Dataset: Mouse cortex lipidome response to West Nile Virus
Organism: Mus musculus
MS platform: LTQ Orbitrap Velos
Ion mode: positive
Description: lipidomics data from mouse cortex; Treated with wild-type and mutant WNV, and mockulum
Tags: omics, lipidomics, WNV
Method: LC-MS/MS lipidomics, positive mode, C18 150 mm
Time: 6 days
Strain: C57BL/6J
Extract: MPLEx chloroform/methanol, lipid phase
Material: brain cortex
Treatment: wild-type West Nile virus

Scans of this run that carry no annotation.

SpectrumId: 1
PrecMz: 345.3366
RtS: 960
moz: [233.0829,328.2627,328.1836,123.1170,262.1339,105.9940,124.0087,115.1113,242.8630,126.0398]
int: [10000,5456,5186,3799,2889,2647,2496,2412,2374,2347]

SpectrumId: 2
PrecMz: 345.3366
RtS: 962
moz: [260.0972,327.2852,281.0831,286.6833,262.1122,329.3170,328.3272,285.2713,159.0610,191.0696]
int: [10000,9264,7733,6851,6723,6274,6024,5334,5146,4410]

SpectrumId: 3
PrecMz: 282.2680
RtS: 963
moz: [265.2212,247.1942,264.2285,163.1738]
int: [10000,4890,1205,337]

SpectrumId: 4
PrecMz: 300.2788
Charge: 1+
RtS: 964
moz: [282.2086,283.2918,265.1155,247.1840,280.2733,263.2476,245.2100,199.1832]
int: [10000,7437,4041,1151,850,614,366,318]

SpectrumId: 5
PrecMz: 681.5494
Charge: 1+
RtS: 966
moz: [294.1760,623.4853,282.2025,352.3612,605.5263,278.1673,276.1782,487.3989,581.4492,505.4330]
int: [10000,6763,6162,4050,3979,3528,3145,2764,2377,2323]

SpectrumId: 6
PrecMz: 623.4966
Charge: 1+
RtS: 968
moz: [184.0729,567.1893,393.0851,449.1487,175.1120,623.5049,255.0761,525.1772,109.1007,369.1820]
int: [10000,9141,3115,1720,1691,1664,1371,1321,1080,1015]

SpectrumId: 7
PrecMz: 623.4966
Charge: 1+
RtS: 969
moz: [567.1431,496.3530,605.5156,392.9658,538.4540,581.2448,568.2158,183.9709,482.4952,587.5561]
int: [10000,1735,1689,699,514,461,427,399,335,307]

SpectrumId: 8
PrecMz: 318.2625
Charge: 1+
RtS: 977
moz: [300.2892,282.2786,270.2786,264.2681,252.2682,95.0857,109.1011,265.2525,300.2262,97.1006]
int: [10000,9733,1222,959,670,425,380,374,370,320]

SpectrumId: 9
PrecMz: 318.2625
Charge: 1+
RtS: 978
moz: [300.2598,282.2816,302.3132,301.2163,273.1929,263.0584,206.0540]
int: [10000,2976,1349,585,500,482,419]

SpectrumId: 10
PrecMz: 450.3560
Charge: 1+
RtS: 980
moz: [391.2414,432.3261,307.2603,405.1625,433.4005,321.2867,293.2116,335.2969,392.2245,123.0624]
int: [10000,5407,4872,2887,2730,2184,2132,1285,1261,1251]

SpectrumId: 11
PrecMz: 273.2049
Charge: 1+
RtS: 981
moz: [175.0171,149.1341,217.2087,161.1692,177.1437,255.1638,147.0969,205.2248,231.2937,203.2194]
int: [10000,7646,6104,6030,5098,4968,4954,4695,3965,3892]

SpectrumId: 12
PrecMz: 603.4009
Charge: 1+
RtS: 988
moz: [518.3981,585.4600,594.4994,545.4039,584.3926,559.2293,544.2576,586.5822,529.0673,543.1500]
int: [10000,1836,912,855,630,584,524,406,339,339]

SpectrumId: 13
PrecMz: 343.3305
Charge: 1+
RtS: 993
moz: [315.3159,213.2175,287.2031,297.2474,206.0279,212.1559,204.0222,214.0966,260.0637,271.2662]
int: [10000,8411,3489,3166,2852,2546,2527,2328,2085,1906]

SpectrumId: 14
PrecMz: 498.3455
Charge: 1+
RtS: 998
moz: [184.0729,185.0765,186.0772,104.1068,480.3342]
int: [10000,3804,3113,601,302]

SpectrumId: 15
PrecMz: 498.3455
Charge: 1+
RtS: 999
moz: [480.3475,183.9892,185.0141,186.0172,478.3748]
int: [10000,7178,3215,2571,406]

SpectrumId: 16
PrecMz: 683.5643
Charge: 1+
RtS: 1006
moz: [607.5098,625.3414,294.2240,280.2461,197.9924,296.2435,228.1084,665.4219,589.5577,256.2198]
int: [10000,8789,8403,6421,5747,5117,3647,3030,2340,2303]

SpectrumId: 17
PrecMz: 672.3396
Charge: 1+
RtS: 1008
moz: [654.3682,655.4348,574.5531,518.4428,582.3862,617.2184,573.4760,628.3856,470.3384,600.7681]
int: [10000,5498,3994,2030,1903,1729,1674,1644,1504,1455]

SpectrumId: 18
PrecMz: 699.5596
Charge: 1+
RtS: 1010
moz: [641.5434,681.4348,296.2573,654.3105,292.1900,601.5320,682.4308,256.1351,294.2300,172.1256]
int: [10000,2444,2164,2098,1985,1959,1490,1438,1292,1239]

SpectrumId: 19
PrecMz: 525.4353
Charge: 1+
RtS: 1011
moz: [188.0619,467.3003,170.0189,507.2875,280.2521,469.1420,340.2680,465.6908,152.0289]
int: [10000,8940,3513,1361,1249,601,373,330,314]

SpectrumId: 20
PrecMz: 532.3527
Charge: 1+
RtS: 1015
moz: [375.1708,431.2333,487.2958,319.1082]
int: [10000,6211,1750,486]

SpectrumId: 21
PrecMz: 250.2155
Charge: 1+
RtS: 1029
moz: [232.1573,233.0289,122.8381,222.2068,215.1043,205.0643,174.9286,164.8786,178.1024,191.9589]
int: [10000,6436,4160,2202,1732,1569,1488,1066,925,909]

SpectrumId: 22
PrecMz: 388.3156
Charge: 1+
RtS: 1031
moz: [343.2851,370.2354,371.2270,325.1957,262.2304,222.9737,327.3717,278.1363,304.1336,361.3781]
int: [10000,8823,8348,7209,4139,4041,3535,3174,2494,2347]

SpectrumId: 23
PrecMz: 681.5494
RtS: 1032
moz: [184.0728,194.1150,185.0768,294.2428,195.1185,284.1458,195.0345,220.1293,278.2466,224.1248]
int: [10000,3508,1892,1438,1188,1143,938,932,840,760]

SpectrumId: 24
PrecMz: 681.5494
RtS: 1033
moz: [623.4634,294.2752,605.4531,282.1750,663.2988,328.2056,352.3062,386.3193,487.4808,293.1980]
int: [10000,8291,5996,4822,2450,2246,1786,1779,1733,1670]

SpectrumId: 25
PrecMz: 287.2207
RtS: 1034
moz: [177.0670,97.0048,256.2346]
int: [10000,515,420]

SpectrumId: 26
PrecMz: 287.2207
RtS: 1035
moz: [177.0056,256.3118,269.3242,270.1449,189.2389,201.0725,202.9480,259.1656,231.1454,241.2081]
int: [10000,1797,1063,943,777,599,550,546,409,388]

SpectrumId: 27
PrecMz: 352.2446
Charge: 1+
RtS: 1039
moz: [194.1074,334.3011,306.1819,335.3060,193.1137,165.1289,210.0941,350.2115,267.3298,164.0001]
int: [10000,8252,7070,5664,5269,4441,2610,1489,1423,1389]

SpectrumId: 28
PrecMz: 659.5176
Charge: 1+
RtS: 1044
moz: [642.5919,641.5630,614.6723,615.4048,601.4753,460.3351,518.3013,541.3843,650.6407,623.4493]
int: [10000,5846,3993,3370,2834,2611,2464,2450,2157,2093]

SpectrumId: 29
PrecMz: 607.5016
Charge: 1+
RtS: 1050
moz: [589.4937,571.5114,294.2834,466.2526,296.3290,551.1644,266.2587,575.7013,295.2343,511.2838]
int: [10000,3131,2168,1971,1677,1652,1421,1051,1041,999]

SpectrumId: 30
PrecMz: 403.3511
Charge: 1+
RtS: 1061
moz: [284.2658,268.2990,283.2626,133.0648,269.3022,105.0696,271.8780,133.0873,277.9511,128.8303]
int: [10000,3368,3218,2555,1882,422,391,355,341,336]
